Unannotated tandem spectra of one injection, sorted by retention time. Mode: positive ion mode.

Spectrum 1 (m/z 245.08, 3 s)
vs (> 50 %): m/z 217.0301 226.9814
s (20–50 %): m/z 199.0971 226.1576 235.9987
m (5–20 %): m/z 84.0202 86.0000 111.9924 112.9546 129.0224 170.9872 172.8958 184.9646 201.0432 209.0494 215.1194 227.9874 235.2486

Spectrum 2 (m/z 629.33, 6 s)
vs (> 50 %): m/z 610.2540 611.2414 619.3597
s (20–50 %): m/z 546.1954 584.3110 612.3055
m (5–20 %): m/z 442.0349 466.3438 547.2365 548.4487 554.3564 568.1661 570.2257 582.7193 599.4302 605.3600 606.6598 620.4512

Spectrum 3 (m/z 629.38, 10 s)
vs (> 50 %): m/z 610.2482 611.3296 619.5120
s (20–50 %): m/z 568.5428 584.2773
m (5–20 %): m/z 466.4767 526.3815 546.2221 547.4568 566.2050 571.0468 582.3982 583.2897 585.3082 592.0084 593.0453 606.4902 612.3872

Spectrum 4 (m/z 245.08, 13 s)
vs (> 50 %): m/z 227.0007
s (20–50 %): m/z 199.0695 216.9905 236.2536
m (5–20 %): m/z 112.9966 130.0963 146.9871 170.8917 185.1800 187.0254 200.0359 200.9485 208.0319 209.0569 221.8487 225.9594 228.0755 233.2362

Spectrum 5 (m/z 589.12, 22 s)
vs (> 50 %): m/z 423.0442 482.7743
m (5–20 %): m/z 542.9463

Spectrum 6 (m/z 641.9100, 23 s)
vs (> 50 %): m/z 375.2585 555.3175 623.2964
s (20–50 %): m/z 453.2916 479.2020 527.3697 553.2996 554.4395 569.2647 583.3524 595.2241 597.2126 609.3416 618.8502 624.2500 631.8057 632.5619
m (5–20 %): m/z 571.2880

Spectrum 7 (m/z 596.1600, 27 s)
vs (> 50 %): m/z 434.2095 515.2245
s (20–50 %): m/z 344.1948 353.0818 425.2243 506.2564
m (5–20 %): m/z 263.1198 272.1376 353.7181 566.1417 566.7623 587.3441
w (≤ 5 %): m/z 485.2971

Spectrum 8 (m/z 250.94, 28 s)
vs (> 50 %): m/z 204.9615 206.9639 222.9259 231.9521 233.0378
s (20–50 %): m/z 135.9549 203.9713 240.8678
m (5–20 %): m/z 96.8589 152.9907 191.0181 194.9834 202.1068 207.7929 209.0666 214.9372 222.0776 224.9254

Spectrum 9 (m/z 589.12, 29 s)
vs (> 50 %): m/z 423.0248 482.7674
m (5–20 %): m/z 542.9380

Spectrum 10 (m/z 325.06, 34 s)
vs (> 50 %): m/z 279.0773 307.0814
s (20–50 %): m/z 278.2525 281.0632 296.1622 297.0023 301.7667 306.2688 310.3828 316.2284
m (5–20 %): m/z 222.1189 237.0125 241.9835 280.2495 295.0995 302.7778 308.2274 309.1904

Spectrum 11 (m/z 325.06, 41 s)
vs (> 50 %): m/z 279.0902 307.0970
s (20–50 %): m/z 278.3065 281.0535 296.9335 306.2988 316.2550
m (5–20 %): m/z 166.0991 236.8481 265.0850 272.2256 280.2510 295.0245 296.0563 301.2828 302.0057 302.8142 308.1885

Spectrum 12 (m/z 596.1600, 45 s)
vs (> 50 %): m/z 434.2277 515.2312
s (20–50 %): m/z 344.1640 353.1971 425.2065 506.2592 566.2598
m (5–20 %): m/z 263.0167 272.1400 587.2581

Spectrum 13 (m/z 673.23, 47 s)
vs (> 50 %): m/z 654.2933
s (20–50 %): m/z 510.1267 591.6818 632.3936 655.3092 663.0767
m (5–20 %): m/z 346.9734 348.0778 508.4786 509.1990 511.0711 598.7335 627.4062 628.3126 636.3457 656.4147 660.1399 663.8794

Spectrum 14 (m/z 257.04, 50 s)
vs (> 50 %): m/z 210.0050 211.0907
s (20–50 %): m/z 212.9012 215.0278 239.1063 247.7887
m (5–20 %): m/z 172.9643 183.9315 185.0055 186.8091 197.0840 227.0782 227.8941 228.8962 233.8414 234.9028 238.2309 240.0732

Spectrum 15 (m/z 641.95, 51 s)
vs (> 50 %): m/z 555.2791 623.1653 631.9440
s (20–50 %): m/z 375.2882 453.2261 521.1487 580.9001 583.3776 595.2392 597.2360 609.3897 624.3127
m (5–20 %): m/z 479.3270 515.2908 553.3060 559.3641 569.1480 570.3116

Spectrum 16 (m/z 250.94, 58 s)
vs (> 50 %): m/z 204.9363 206.9476 222.9052 232.0487 232.9875
s (20–50 %): m/z 135.9261 204.0072 240.9187
m (5–20 %): m/z 96.8953 152.9262 195.0712 205.9566 209.0513 220.9751 221.9195 224.8657 228.0466 242.1677

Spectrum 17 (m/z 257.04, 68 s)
vs (> 50 %): m/z 209.9524 211.0348 239.0912
s (20–50 %): m/z 214.9313 248.1387
m (5–20 %): m/z 98.8866 159.0008 172.9995 196.0443 197.0909 212.9870 214.2275 227.1197 227.9742 229.0155 233.8007 238.1062 240.0713

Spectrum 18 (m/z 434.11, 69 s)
vs (> 50 %): m/z 353.1164
s (20–50 %): m/z 272.0939 344.1433
m (5–20 %): m/z 263.0648 425.1486

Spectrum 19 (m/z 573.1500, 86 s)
vs (> 50 %): m/z 554.2731 555.2066
s (20–50 %): m/z 563.1652
m (5–20 %): m/z 242.8685 271.2665 435.1743 451.0219 459.2202 474.3078 490.2069 518.5375 527.2750 528.2339 529.0295 536.0151 550.4905 556.1909 563.9075

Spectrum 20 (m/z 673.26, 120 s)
vs (> 50 %): m/z 510.1681 654.2792
s (20–50 %): m/z 509.1340 628.2506 636.4011 655.3501 658.4187 663.4631
m (5–20 %): m/z 347.0925 348.2005 511.1682 629.3966 632.5607 641.2795 644.3630 652.1034 659.6366 664.7101

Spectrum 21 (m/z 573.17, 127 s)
vs (> 50 %): m/z 554.3051 555.2655
s (20–50 %): m/z 474.2328 563.0782 564.0392
m (5–20 %): m/z 271.0912 350.9351 359.1740 512.4404 513.1633 518.6171 527.2988 528.3096 529.1974 543.0195 544.4296 556.1693 565.0895

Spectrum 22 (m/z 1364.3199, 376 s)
vs (> 50 %): m/z 1183.9216 1197.4824 1312.5444 1349.8207
s (20–50 %): m/z 962.9512 1039.7113 1092.2970 1110.2489 1283.1017 1303.7788 1315.9080 1321.4968 1325.8857 1334.3831 1362.7614
m (5–20 %): m/z 995.2245 1247.7373 1291.0514

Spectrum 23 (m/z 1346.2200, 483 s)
vs (> 50 %): m/z 815.0553 1087.3517 1092.2023 1278.7495 1286.1211 1299.3947
s (20–50 %): m/z 758.6763 1043.1865 1093.3192 1121.8870 1183.8131 1198.2194 1236.0757 1263.5226 1291.9109 1307.8169 1315.8912 1341.4681

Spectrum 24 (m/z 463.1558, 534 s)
vs (> 50 %): m/z 353.2193
s (20–50 %): m/z 402.2556 416.1812 417.0676 444.1702 445.1220
m (5–20 %): m/z 372.2585 403.0901 418.1857 419.1241 431.9804 432.7240 439.3562 439.9893 453.3617 454.3383
w (≤ 5 %): m/z 359.0181 440.8700

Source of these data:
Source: Ralstonia solanacearum
MS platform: LTQ FT
Treatment: monoculture (grown alone)
Extract: acetonitrile:water
Strain: K60-1
Study: Peanut Pathogen Interactions
